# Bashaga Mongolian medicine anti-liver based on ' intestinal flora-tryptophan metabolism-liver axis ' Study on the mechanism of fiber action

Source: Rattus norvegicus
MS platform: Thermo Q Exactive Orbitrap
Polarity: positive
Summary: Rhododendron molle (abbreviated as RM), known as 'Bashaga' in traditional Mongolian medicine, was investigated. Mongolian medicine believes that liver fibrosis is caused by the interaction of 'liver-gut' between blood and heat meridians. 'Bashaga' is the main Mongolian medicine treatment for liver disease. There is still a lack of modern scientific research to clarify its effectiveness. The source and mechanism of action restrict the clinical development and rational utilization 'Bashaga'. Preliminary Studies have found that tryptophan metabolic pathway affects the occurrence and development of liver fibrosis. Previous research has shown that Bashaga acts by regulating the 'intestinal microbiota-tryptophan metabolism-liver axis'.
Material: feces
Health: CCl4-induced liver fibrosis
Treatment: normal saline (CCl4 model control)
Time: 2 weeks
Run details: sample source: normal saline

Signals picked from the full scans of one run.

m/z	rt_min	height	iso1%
331.9160	2.31	1.8e5	-
226.9752	2.31	1.8e5	-
304.8918	2.31	1.7e5	-
112.9564	2.31	1.6e5	-
118.9678	2.31	1.6e5	-
174.9535	2.31	1.6e5	-
217.1661	2.31	1.5e5	-
249.1445	2.31	1.1e5	-
236.0953	2.31	1.0e5	-
221.0108	2.31	9.8e4	-
128.1073	2.34	1.2e6	-
142.9670	2.34	9.6e5	-
172.9774	2.34	9.2e5	-
125.9645	2.34	6.3e5	-
173.9850	2.34	6.0e5	-
199.9755	2.34	4.1e5	-
133.9271	2.34	3.6e5	-
118.1231	2.34	3.5e5	-
149.9612	2.34	2.4e5	-
221.9626	2.34	2.4e5	35
203.9592	2.34	2.2e5	-
167.4629	2.34	1.8e5	-
303.8838	2.34	1.7e5	-
210.0876	2.34	1.6e5	-
248.9012	2.34	1.6e5	-
318.9077	2.34	1.1e5	-
186.9565	2.38	3.9e5	-
231.0977	2.42	4.3e5	-
211.1192	2.42	2.0e5	-
138.0431	2.45	2.0e6	-
247.1292	2.45	1.9e6	-
226.1188	2.45	1.6e6	-
299.1604	2.45	1.6e6	-
220.1004	2.45	1.5e6	-
238.1552	2.45	1.5e6	-
260.1245	2.45	1.4e6	-
144.1022	2.45	1.4e6	-
123.0557	2.45	1.4e6	-
231.1342	2.45	1.3e6	-
393.2861	2.45	1.2e6	-
168.0658	2.45	1.1e6	-
290.1348	2.45	1.0e6	-
301.1509	2.45	1.0e6	-
246.0975	2.45	9.7e5	-
187.1080	2.45	9.4e5	-
216.2073	2.45	9.3e5	-
216.1710	2.45	8.1e5	-
226.0712	2.45	7.9e5	-
291.1379	2.45	7.6e5	-
126.0917	2.45	7.2e5	-
154.0977	2.45	6.8e5	-
134.0603	2.45	6.5e5	-
114.0554	2.45	5.9e5	-
176.1284	2.45	5.5e5	-
218.1027	2.45	5.4e5	-
254.1137	2.45	5.4e5	-
223.1080	2.45	5.3e5	-
273.1270	2.45	5.3e5	-
384.2130	2.45	5.2e5	-
252.1708	2.45	4.9e5	-
280.1755	2.45	4.6e5	-
383.2289	2.45	4.5e5	-
110.0606	2.45	4.1e5	-
186.1128	2.45	3.4e5	-
266.1501	2.45	3.3e5	-
175.1081	2.45	3.2e5	-
190.1188	2.45	3.1e5	-
142.0501	2.45	2.2e5	-
245.1501	2.49	1.9e6	-
204.0870	2.49	1.4e6	-
230.1390	2.49	1.3e6	-
130.0502	2.49	1.3e6	-
248.1495	2.49	1.3e6	-
245.1862	2.49	1.2e6	-
160.1083	2.49	1.1e6	-
243.1343	2.49	1.0e6	-
303.1192	2.49	1.0e6	-
217.1187	2.49	8.8e5	-
274.0926	2.49	8.7e5	-
296.0992	2.49	8.4e5	-
174.0764	2.49	8.4e5	-
212.1396	2.49	7.0e5	-
247.1655	2.49	7.0e5	-
181.0974	2.49	6.6e5	-
174.1129	2.49	6.5e5	-
238.0711	2.49	6.4e5	-
224.0920	2.49	6.3e5	-
266.0887	2.49	5.5e5	-
234.0985	2.49	5.2e5	-
200.1284	2.49	5.0e5	-
150.0778	2.49	5.0e5	-
234.1339	2.49	4.8e5	-
316.1505	2.49	4.2e5	-
185.1288	2.49	3.3e5	-
114.0667	2.49	3.0e5	-
298.1147	2.49	2.8e5	-
306.1453	2.49	2.5e5	-
124.0761	2.49	2.5e5	-
323.1829	2.52	2.0e6	-
291.1554	2.52	1.4e6	-
283.1292	2.52	1.3e6	-
200.1033	2.52	1.3e6	-
215.1030	2.52	1.3e6	-
213.1236	2.52	1.2e6	-
289.1397	2.52	1.2e6	-
154.0250	2.52	1.1e6	-
272.1245	2.52	1.1e6	-
236.1132	2.52	1.1e6	-
268.0934	2.52	1.1e6	-
273.1448	2.52	1.0e6	-
218.0850	2.52	8.8e5	-
342.1662	2.52	8.8e5	-
242.1027	2.52	7.9e5	-
227.1029	2.52	7.7e5	-
126.0554	2.52	7.7e5	-
240.0868	2.52	7.1e5	-
270.0976	2.52	6.8e5	-
302.1349	2.52	6.7e5	-
329.1709	2.52	6.5e5	-
127.0393	2.52	6.3e5	-
155.0341	2.52	5.9e5	-
110.0354	2.52	5.9e5	-
245.1135	2.52	5.7e5	-
268.1546	2.52	5.7e5	-
128.0710	2.52	5.5e5	-
197.0925	2.52	5.5e5	-
304.1504	2.52	5.4e5	-
314.1713	2.52	5.3e5	-
269.1611	2.52	5.3e5	-
305.1345	2.52	5.3e5	-
147.1131	2.52	5.1e5	-
172.1335	2.52	5.0e5	-
202.1188	2.52	4.9e5	-
315.1553	2.52	4.4e5	-
232.1183	2.52	3.9e5	-
184.1084	2.52	3.7e5	-
286.1289	2.52	3.6e5	-
284.1245	2.52	3.6e5	-
288.1558	2.52	3.4e5	-
172.0971	2.52	3.4e5	-
236.1036	2.52	3.0e5	-
417.1871	2.52	2.7e5	-
373.2087	2.52	2.5e5	-
123.0445	2.56	2.0e6	-
159.1495	2.56	2.0e6	-
252.1095	2.56	1.9e6	-
227.1393	2.56	1.9e6	-
224.1284	2.56	1.8e6	-
186.0764	2.56	1.7e6	-
244.2023	2.56	1.6e6	-
172.1084	2.56	1.4e6	-
212.0921	2.56	1.3e6	-
151.0617	2.56	1.3e6	-
324.1925	2.56	1.2e6	-
298.1766	2.56	1.2e6	-
294.1186	2.56	1.1e6	-
256.0930	2.56	1.1e6	-
167.1183	2.56	1.0e6	-
246.1450	2.56	1.0e6	-
194.1180	2.56	1.0e6	-
198.0765	2.56	9.8e5	-
219.1343	2.56	9.8e5	-
260.1972	2.56	9.6e5	-
195.1132	2.56	9.6e5	-
257.1499	2.56	9.1e5	-
137.1076	2.56	8.6e5	-
244.1295	2.56	8.5e5	-
212.1033	2.56	7.7e5	-
121.0652	2.56	7.7e5	-
242.1138	2.56	7.3e5	-
171.1130	2.56	7.0e5	-
312.1557	2.56	7.0e5	-
185.0925	2.56	6.9e5	-
202.1441	2.56	6.7e5	-
256.1296	2.56	6.6e5	-
201.1236	2.56	6.5e5	-
274.1401	2.56	6.4e5	-
288.2033	2.56	6.4e5	-
257.1137	2.56	6.1e5	-
312.1920	2.56	6.0e5	-
300.1558	2.56	6.0e5	-
300.1448	2.56	6.0e5	-
340.1870	2.56	5.7e5	-
259.1656	2.56	5.6e5	-
277.0935	2.56	5.6e5	-
284.1608	2.56	5.5e5	-
254.1866	2.56	5.5e5	-
275.1602	2.56	5.2e5	-
266.1867	2.56	5.2e5	-
341.1711	2.56	5.1e5	-
283.1409	2.56	4.9e5	-
313.1763	2.56	4.6e5	-
286.1765	2.56	4.5e5	-
299.1248	2.56	4.4e5	-
371.1818	2.56	4.3e5	-
325.1399	2.56	4.2e5	-
270.1338	2.56	4.2e5	-
258.1453	2.56	4.1e5	-
175.1193	2.56	4.1e5	-
262.1290	2.56	4.1e5	-
